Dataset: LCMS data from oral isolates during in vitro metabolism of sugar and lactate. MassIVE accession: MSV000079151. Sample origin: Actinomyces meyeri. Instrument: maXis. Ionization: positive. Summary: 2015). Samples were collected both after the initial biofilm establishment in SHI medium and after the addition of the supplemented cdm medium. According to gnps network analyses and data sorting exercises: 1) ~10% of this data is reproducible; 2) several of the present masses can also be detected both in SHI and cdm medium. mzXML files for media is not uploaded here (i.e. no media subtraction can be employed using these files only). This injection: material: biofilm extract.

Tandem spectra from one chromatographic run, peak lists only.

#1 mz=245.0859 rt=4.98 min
103.050 7
104.066 3
105.069 46
106.071 3
106.090 3
154.071 3
163.003 5
165.029 4
169.109 3
170.048 100
171.050 5
189.022 60
190.026 8
193.014 3
204.995 3
207.032 61
208.035 11
211.171 3
225.042 38
226.017 5
231.019 4
235.090 3

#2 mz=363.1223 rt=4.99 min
100.967 12
105.070 100
106.077 12
133.064 40
170.050 15
175.064 12
179.086 11
185.083 11
189.022 16
195.039 20
207.029 19
208.036 11
211.008 11
225.043 12
231.059 11
260.055 15
287.017 11
321.123 13
323.113 26
343.074 11
345.105 42
361.186 11

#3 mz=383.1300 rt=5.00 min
105.069 31
133.065 25
173.049 30
174.046 24
189.022 44
191.052 24
207.032 62
208.038 43
209.063 23
215.043 12
225.043 35
235.025 14
236.095 17
323.114 14
339.091 100
340.093 19
341.122 13
360.136 21
363.115 16
365.115 25
376.958 13
383.124 19

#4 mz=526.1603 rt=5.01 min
125.026 8
163.008 8
170.061 12
178.009 12
189.022 53
190.026 12
207.032 100
208.034 11
225.044 32
226.020 8
229.108 9
236.071 8
262.038 11
338.064 8
339.092 58
355.132 11
376.081 31
377.088 14
380.141 8
394.096 17
396.058 8
414.114 8

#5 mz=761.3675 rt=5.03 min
361.060 7
409.917 7
449.169 7
459.882 9
461.120 8
484.960 9
494.335 7
520.109 7
534.137 6
540.017 6
582.029 7
595.963 8
615.579 8
628.509 8
636.322 7
643.993 7
655.027 7
667.581 7
676.149 7
685.016 7
733.363 9
761.357 100

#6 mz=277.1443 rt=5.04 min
105.065 8
149.006 10
173.042 9
174.049 9
178.988 8
189.022 61
196.919 8
207.032 100
208.037 8
213.050 14
219.048 12
221.041 9
225.042 40
231.059 17
232.070 9
235.025 22
236.066 22
238.066 11
246.147 9
253.040 13
254.075 35
277.141 13

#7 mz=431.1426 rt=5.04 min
130.068 11
149.014 10
189.022 66
190.027 23
207.031 67
208.037 20
211.029 10
225.041 43
225.164 10
226.044 10
281.070 100
282.074 17
299.078 23
313.065 10
332.130 11
338.060 11
339.089 13
342.182 12
343.085 10
378.119 10
385.140 14
393.074 15

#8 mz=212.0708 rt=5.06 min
98.058 7
105.067 7
107.088 7
111.081 6
115.093 7
130.066 11
130.083 7
138.126 7
154.073 7
166.125 7
170.049 10
182.121 7
183.149 6
184.154 8
190.079 7
190.104 7
193.043 6
194.112 8
195.139 6
199.081 9
210.096 7
212.068 100

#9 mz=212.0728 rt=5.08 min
122.044 56
125.095 61
130.063 73
138.131 56
154.083 100
155.073 53
166.125 54
183.152 67
184.161 33
184.964 30
185.069 81
193.084 83
210.114 37
210.183 56

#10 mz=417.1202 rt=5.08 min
174.023 3
212.067 3
228.033 61
229.035 7
246.044 100
247.047 9
264.053 34
265.058 3

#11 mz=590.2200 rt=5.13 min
130.064 32
172.075 76
173.077 22
204.080 12
212.057 15
214.054 12
222.095 11
230.066 27
231.068 11
248.076 44
375.156 17
399.127 11
401.134 100
402.136 43
403.127 30
419.142 41
420.144 27
421.144 20
437.151 64
438.152 21
439.155 13
574.178 12

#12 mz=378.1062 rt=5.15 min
186.989 7
196.026 6
207.031 15
225.043 8
228.033 74
229.037 12
243.094 7
244.099 16
246.043 100
247.044 12
248.045 6
257.107 23
258.109 7
264.053 49
265.054 17
271.125 12
299.119 9
304.116 7
317.128 41
318.132 8
339.091 10
359.137 7

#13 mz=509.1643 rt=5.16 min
173.079 13
189.018 13
228.033 80
246.043 66
246.719 19
247.044 35
264.054 19
265.055 13
273.100 14
318.064 23
320.079 100
321.085 21
337.198 15
346.159 16
361.069 29
362.120 25
369.955 13
381.132 13
416.174 14
417.107 31
418.112 13
500.100 15

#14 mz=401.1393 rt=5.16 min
115.962 13
130.066 32
154.063 9
158.061 8
173.048 7
189.025 11
190.085 27
196.060 8
207.030 11
210.091 14
212.069 100
212.948 8
213.070 16
225.043 11
226.912 8
231.101 10
245.118 8
270.914 8
323.153 8
349.983 9
378.022 10
399.162 8

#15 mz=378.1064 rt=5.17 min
130.065 9
142.062 4
156.012 10
174.022 8
189.022 16
201.046 5
202.016 5
207.033 13
225.044 6
228.034 66
229.037 8
244.104 6
245.098 9
246.044 100
247.043 14
256.103 4
257.108 17
258.109 9
264.054 44
265.054 9
317.126 16
339.088 31

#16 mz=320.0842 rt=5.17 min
105.071 17
144.994 14
153.091 16
158.058 14
169.013 14
170.049 100
172.070 16
179.064 17
187.057 16
189.022 18
193.034 15
195.893 14
207.033 37
223.132 17
225.041 28
228.029 29
235.026 14
246.007 17
246.045 26
251.052 14
279.053 18
301.975 17

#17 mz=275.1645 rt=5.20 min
107.084 12
130.063 19
134.991 14
147.985 20
152.054 14
156.011 12
176.944 14
189.021 100
190.027 14
207.033 66
208.032 18
212.013 12
213.046 15
225.041 32
227.081 15
233.117 17
235.027 45
246.044 21
247.054 16
252.094 15
254.077 38
275.162 51

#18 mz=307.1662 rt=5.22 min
178.972 17
192.118 15
193.070 15
205.076 25
206.083 56
207.031 19
207.090 15
215.079 19
230.862 17
231.101 16
232.143 16
235.087 36
260.036 15
263.081 100
264.038 15
264.063 16
265.011 15
271.088 19
281.081 18
287.260 18
291.070 54
305.150 19

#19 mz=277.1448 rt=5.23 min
151.046 11
189.022 91
194.073 11
202.015 11
205.084 13
207.033 100
208.030 13
213.052 14
221.050 12
222.075 11
225.042 59
228.073 11
235.025 34
236.012 12
237.063 12
242.096 12
249.220 11
250.929 11
253.043 19
254.041 16
254.077 22
275.061 14

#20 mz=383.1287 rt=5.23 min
104.989 13
105.068 26
133.066 18
134.003 13
145.019 14
170.052 13
173.048 23
189.022 100
207.033 63
234.051 21
287.034 14
291.992 15
320.083 18
323.114 17
337.088 14
339.089 100
340.089 28
343.265 15
357.108 18
360.130 15
363.124 14
364.112 23

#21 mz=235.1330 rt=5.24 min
146.092 5
147.986 9
155.050 6
156.890 6
165.989 6
169.060 6
170.050 7
172.015 6
174.090 7
183.998 7
189.020 33
190.032 6
195.921 6
197.985 6
207.032 41
211.029 6
213.038 6
213.058 6
214.160 7
225.042 23
233.154 6
235.130 100

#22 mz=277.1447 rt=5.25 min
137.005 12
165.992 13
179.969 11
186.002 15
187.071 14
189.021 100
195.040 14
201.046 22
207.033 86
208.034 12
209.019 12
215.105 11
225.044 29
226.044 14
235.027 36
235.118 11
237.063 11
243.052 11
243.979 15
253.041 31
266.065 11
272.082 20

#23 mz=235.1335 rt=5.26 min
91.056 12
132.046 11
141.032 14
145.100 14
147.980 25
153.126 12
159.043 12
160.046 12
165.993 16
177.028 13
189.021 63
190.021 12
195.037 15
207.033 62
208.036 15
215.073 15
219.052 15
219.886 12
222.138 12
225.044 36
231.058 12
235.130 100

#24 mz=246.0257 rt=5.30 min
97.993 21
103.073 19
105.069 50
130.066 17
132.977 19
150.060 17
154.071 17
165.997 17
166.986 23
170.049 100
180.977 17
181.100 18
184.004 17
189.022 92
200.120 17
207.032 64
208.035 18
225.041 42
226.039 20
228.112 19
244.097 20
244.206 19

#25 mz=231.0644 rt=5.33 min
95.986 20
105.028 26
105.070 55
107.088 29
109.103 23
133.065 31
134.820 21
135.037 25
147.060 25
154.959 25
162.074 23
166.113 21
189.019 100
190.024 23
190.961 25
195.100 23
195.139 45
207.032 92
208.033 26
223.031 21
228.085 24
229.058 24

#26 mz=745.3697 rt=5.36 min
127.080 11
199.174 12
343.214 11
365.125 11
449.984 10
453.007 12
465.082 14
490.961 11
509.876 12
519.942 12
525.055 10
534.119 11
555.148 11
570.321 16
573.452 14
584.283 11
585.077 13
622.048 12
626.605 14
664.510 11
743.020 12
745.362 100

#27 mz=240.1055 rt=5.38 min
105.071 9
111.012 8
128.949 7
129.066 8
133.099 8
135.123 7
142.124 9
143.080 11
154.936 7
166.074 10
169.055 8
170.052 9
177.089 10
178.126 8
189.016 7
191.024 7
193.035 9
199.095 8
211.015 7
225.048 8
238.096 11
240.102 100

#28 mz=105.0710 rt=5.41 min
103.054 54
105.070 100

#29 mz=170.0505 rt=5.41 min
91.054 6
93.001 14
98.975 10
103.057 13
105.070 100
106.075 28
116.999 14
130.083 10
130.963 12
133.060 12
140.057 16
140.126 8
142.967 10
147.007 10
147.983 34
148.975 13
153.101 13
159.038 10
163.013 11
170.047 13

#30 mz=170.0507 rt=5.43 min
91.054 19
96.999 11
97.966 19
102.039 18
103.053 23
104.019 18
105.069 100
106.071 18
110.978 8
111.047 15
120.024 13
131.949 13
133.071 13
134.072 16
141.103 20
147.984 18
151.037 15
152.106 17
156.046 11
165.993 25
166.999 12
170.047 17

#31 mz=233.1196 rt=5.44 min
103.052 23
105.038 29
105.069 57
118.004 24
133.065 27
139.002 25
147.979 24
159.099 29
160.077 28
179.145 24
179.974 24
189.021 100
189.956 26
193.997 26
195.036 38
204.083 24
207.033 77
213.049 28
220.134 29
225.041 45
230.061 24
231.098 24

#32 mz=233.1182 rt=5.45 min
107.047 11
111.083 9
113.962 10
147.978 9
154.986 8
160.070 9
163.006 9
165.992 25
166.988 9
172.051 9
179.007 8
184.000 8
188.147 8
189.020 25
192.059 9
195.044 8
207.031 97
208.907 8
209.031 10
212.010 8
225.043 18
233.115 100

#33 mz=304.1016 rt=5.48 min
132.984 47
175.003 49
183.082 52
195.033 43
196.043 57
202.154 45
206.046 52
252.040 50
255.213 50
257.076 100
259.247 51
263.026 47
264.121 55
265.112 59
267.193 57
275.071 45
278.049 62
279.016 53
284.192 47
288.172 46
289.193 57
290.056 50

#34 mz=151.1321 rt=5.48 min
90.902 6
91.058 13
103.051 18
104.062 6
105.070 61
106.073 6
107.075 12
108.054 7
116.030 6
118.063 5
120.080 21
122.093 7
132.077 11
134.096 37
134.938 5
135.104 100
136.106 9
137.108 6
140.031 5
144.080 5
148.109 5
151.130 60

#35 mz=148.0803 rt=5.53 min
93.068 7
95.072 7
104.009 6
105.069 7
106.003 13
107.081 8
108.095 9
108.985 6
110.001 6
120.079 13
121.088 13
122.097 6
124.011 4
129.023 7
130.027 10
131.066 9
132.013 8
132.086 4
134.096 44
135.103 100
137.008 6
138.953 5

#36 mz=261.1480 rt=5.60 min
92.055 84
105.071 55
128.964 60
135.989 59
143.022 69
152.054 66
161.098 84
164.008 60
171.029 62
172.051 63
173.046 63
175.045 84
197.014 55
203.099 100
206.012 72
207.107 55
214.080 98
223.022 59
225.135 57
243.122 86
246.110 64
259.135 63

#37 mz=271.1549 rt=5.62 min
107.047 38
109.099 30
111.045 34
135.120 34
138.098 40
158.101 45
167.148 43
189.022 100
202.021 34
207.031 35
208.035 45
209.200 41
211.145 36
225.045 37
226.091 39
228.115 43
233.127 36
251.131 43
253.115 32
260.119 34
269.076 71
269.227 34

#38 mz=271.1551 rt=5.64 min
105.069 12
115.966 8
128.944 10
131.006 8
157.084 8
166.002 10
167.001 12
168.073 9
195.041 16
195.094 9
207.032 24
207.133 9
212.019 9
213.148 9
225.044 15
226.057 10
226.106 9
233.129 10
241.094 9
268.013 8
269.253 10
271.152 100

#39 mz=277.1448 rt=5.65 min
103.057 12
107.088 13
141.067 14
164.090 13
184.002 12
189.022 67
195.039 49
207.032 100
213.048 14
213.096 15
214.050 12
225.043 39
226.045 18
230.959 12
235.028 27
236.030 13
237.043 15
237.130 12
246.157 14
254.038 12
275.117 21
277.143 35

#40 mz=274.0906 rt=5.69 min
110.978 19
148.990 17
149.010 17
168.989 20
179.070 21
189.022 98
190.024 21
194.120 18
196.077 32
207.031 100
214.050 18
214.930 24
222.990 18
225.043 61
227.065 19
233.060 19
235.030 18
236.028 30
236.068 20
253.040 64
254.048 19
272.121 18

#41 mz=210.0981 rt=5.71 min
91.054 81
100.992 85
114.092 69
125.071 82
140.048 78
141.018 83
147.120 93
149.014 82
151.108 96
154.076 78
165.995 92
167.055 79
168.052 85
169.079 89
170.045 100
170.089 75
185.071 74
187.125 92
188.999 81
189.024 71
207.035 93
208.042 71

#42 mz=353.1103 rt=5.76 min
105.075 9
167.140 9
169.016 9
202.964 8
203.038 77
205.033 16
205.958 10
207.030 8
214.041 9
221.048 100
222.050 12
223.001 11
225.039 9
225.090 10
239.059 19
250.082 10
257.038 9
271.101 9
277.108 9
315.030 9
346.978 9
351.131 10

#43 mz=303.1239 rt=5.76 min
131.084 11
133.069 12
137.049 12
160.117 10
161.063 10
166.999 10
177.052 25
179.140 19
189.025 21
205.030 11
207.035 10
219.024 11
219.053 11
230.007 13
242.025 12
257.108 11
261.141 10
264.036 11
278.929 12
284.756 11
301.256 12
303.121 100

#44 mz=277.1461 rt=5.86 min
91.054 13
105.068 15
109.103 16
131.068 14
145.001 13
169.060 14
189.023 60
190.025 24
190.090 14
195.039 21
202.016 13
207.035 100
221.056 14
225.044 26
232.103 13
235.027 33
236.063 27
253.035 16
254.077 27
257.069 14
259.116 14
277.143 35

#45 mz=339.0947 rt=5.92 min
155.969 7
165.015 6
165.994 9
177.022 6
181.041 7
184.001 6
185.018 6
187.024 8
189.022 71
207.033 100
208.033 16
209.036 6
225.044 23
241.109 7
243.057 8
250.113 6
261.149 11
297.098 6
307.056 6
317.890 6
337.104 10
339.090 69

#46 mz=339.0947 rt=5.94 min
95.086 8
145.031 8
147.979 8
179.005 8
179.977 8
180.985 7
189.023 100
190.026 8
203.100 7
206.100 8
207.033 80
208.035 11
209.024 7
221.098 8
225.044 37
241.063 6
261.111 10
264.053 7
281.064 9
291.149 7
337.100 11
337.230 10

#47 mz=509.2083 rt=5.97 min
105.069 13
169.068 14
184.091 15
189.020 15
195.043 14
198.066 25
207.035 16
224.073 23
243.085 100
245.056 15
322.367 13
359.130 22
360.134 26
361.151 13
375.103 14
377.145 48
379.161 16
418.190 15
435.133 23
491.191 61
493.203 15
507.107 14

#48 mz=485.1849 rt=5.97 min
112.991 51
166.090 35
174.020 34
189.021 39
195.100 36
207.036 100
224.067 46
226.044 30
231.004 28
267.071 44
268.075 32
274.121 39
286.950 31
295.201 29
296.098 70
312.028 32
315.186 30
337.092 50
338.896 35
413.142 86
414.149 38
456.185 31

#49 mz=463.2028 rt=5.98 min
144.082 10
157.076 2
158.099 4
160.075 3
172.140 3
184.072 4
186.113 2
202.086 50
202.148 2
203.087 11
204.101 4
213.103 4
214.088 3
231.112 9
232.115 5
256.109 8
257.094 4
263.042 2
274.119 100
275.122 24
276.120 4
403.157 5

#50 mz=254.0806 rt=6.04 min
103.052 28
105.069 40
107.082 33
112.991 21
116.993 20
133.065 20
141.029 36
143.098 23
160.044 20
166.901 24
181.075 100
182.988 21
190.024 22
207.031 50
208.033 20
213.049 27
215.045 26
227.079 66
231.064 56
236.040 21
236.067 24
237.066 20

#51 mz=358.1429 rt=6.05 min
105.069 17
118.063 15
142.988 15
157.092 16
169.101 14
174.046 17
202.086 16
210.083 14
223.064 15
253.097 100
261.975 15
267.123 24
285.987 15
295.108 25
296.115 14
317.149 14
318.977 14
323.114 27
336.998 14
340.128 59
340.252 15
358.138 25

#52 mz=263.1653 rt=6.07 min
140.064 7
150.055 7
152.118 6
169.000 6
170.049 10
189.022 10
191.022 8
195.067 6
203.097 7
205.005 8
207.034 8
218.022 7
219.175 8
219.214 6
222.013 6
222.114 6
223.009 6
239.961 8
245.954 6
251.058 6
261.128 14
263.161 100

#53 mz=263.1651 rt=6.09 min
91.054 38
98.973 37
121.068 52
161.037 34
165.995 37
170.049 100
180.950 38
189.023 56
195.042 36
198.030 46
201.928 38
207.033 59
209.028 40
210.140 45
216.037 36
223.005 48
225.042 37
225.135 41
232.219 37
239.037 40
242.979 41
261.133 73

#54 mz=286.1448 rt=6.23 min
93.983 8
109.097 8
133.076 7
144.002 9
160.989 8
170.047 8
173.056 16
174.065 11
174.990 7
179.001 7
212.968 7
226.223 8
242.973 8
243.883 9
246.020 14
254.111 7
261.151 9
262.044 7
265.147 9
267.103 9
269.099 8
286.142 100

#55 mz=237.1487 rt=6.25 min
98.977 13
109.074 13
134.942 14
136.914 12
149.138 12
151.993 13
177.163 12
179.969 12
181.164 13
189.015 13
198.027 14
207.031 33
208.040 12
208.062 12
213.060 21
219.146 13
219.211 13
225.043 18
226.037 12
231.057 15
235.158 16
237.145 100

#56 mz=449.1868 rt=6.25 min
142.062 10
149.012 10
160.075 26
170.008 10
171.050 17
199.081 10
201.964 9
202.084 100
203.089 50
209.080 9
225.036 9
248.097 15
260.103 19
261.100 11
262.113 10
275.140 12
279.172 10
317.075 11
329.126 11
350.076 9
377.143 18
449.184 14

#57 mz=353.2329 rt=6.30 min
105.071 64
167.970 55
168.026 69
189.021 100
212.983 53
224.941 55
229.075 65
250.173 76
254.155 61
271.088 59
276.029 59
279.105 55
288.121 85
311.195 53
311.940 65
318.995 56
321.999 63
323.225 60
331.115 68
335.161 54
341.116 64
351.218 76

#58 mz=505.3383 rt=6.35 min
173.081 44
203.086 100
207.041 53
253.071 49
260.964 38
269.978 42
274.006 37
280.011 37
307.251 36
315.133 40
319.205 39
333.960 51
350.188 38
357.055 35
399.981 48
409.144 38
424.219 41
429.276 38
432.038 39
463.217 35
485.030 42
502.738 44

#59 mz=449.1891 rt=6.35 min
132.081 20
143.072 10
158.094 11
159.102 12
160.076 35
161.078 10
184.075 10
195.043 9
202.087 100
203.086 20
206.020 11
212.129 10
236.141 11
246.051 9
248.103 11
284.065 13
310.900 15
335.034 12
341.226 11
397.688 10
408.194 11
429.152 11

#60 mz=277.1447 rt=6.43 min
123.042 14
147.984 14
151.052 20
163.011 19
163.069 21
176.140 17
179.071 15
189.021 90
190.030 18
193.016 14
194.126 23
207.033 100
208.035 22
213.048 19
220.102 16
225.042 35
235.026 16
237.148 15
253.042 30
254.079 26
272.111 15
277.142 82
